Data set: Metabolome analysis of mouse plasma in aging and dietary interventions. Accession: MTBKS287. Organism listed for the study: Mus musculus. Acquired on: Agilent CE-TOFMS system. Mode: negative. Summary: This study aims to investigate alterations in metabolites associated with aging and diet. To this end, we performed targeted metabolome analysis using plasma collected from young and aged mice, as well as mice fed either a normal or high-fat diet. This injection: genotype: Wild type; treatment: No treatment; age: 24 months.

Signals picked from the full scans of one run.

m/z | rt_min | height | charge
59.779 | 10.90 | 1.2e4 | -
61.692 | 10.90 | 1.6e3 | -
120.959 | 10.91 | 2.6e3 | -
61.482 | 10.91 | 1.9e3 | -
60.497 | 10.92 | 4.4e3 | -
60.094 | 10.94 | 1.0e4 | -
60.167 | 10.94 | 7.2e3 | -
61.090 | 10.94 | 3.5e3 | -
118.256 | 10.94 | 2.2e3 | -
120.907 | 10.95 | 2.9e3 | -
77.997 | 10.95 | 2.4e3 | -
120.174 | 10.96 | 8.0e3 | -
59.860 | 10.98 | 9.6e3 | -
60.963 | 10.98 | 2.7e3 | -
129.020 | 10.98 | 1.6e3 | -
61.601 | 11.00 | 1.9e3 | -
144.991 | 11.00 | 1.5e3 | -
92.214 | 11.01 | 3.2e3 | -
118.654 | 11.01 | 1.9e3 | -
61.793 | 11.02 | 1.6e3 | -
194.989 | 11.02 | 1.4e3 | -
91.038 | 11.03 | 2.1e3 | -
121.799 | 11.03 | 1.6e3 | -
59.946 | 11.04 | 8.3e3 | -
60.818 | 11.04 | 3.0e3 | -
61.277 | 11.04 | 2.4e3 | -
118.351 | 11.05 | 2.2e3 | -
121.407 | 11.05 | 2.1e3 | -
155.000 | 11.05 | 1.6e3 | -
120.614 | 11.06 | 3.6e3 | -
118.237 | 11.06 | 2.2e3 | -
61.327 | 11.06 | 2.2e3 | -
61.191 | 11.07 | 2.6e3 | -
77.993 | 11.07 | 2.6e3 | -
123.994 | 11.07 | 2.1e3 | -
106.022 | 11.07 | 1.7e3 | -
59.878 | 11.10 | 9.2e3 | -
58.972 | 11.11 | 4.6e3 | -
58.821 | 11.11 | 4.5e3 | -
121.843 | 11.11 | 1.5e3 | -
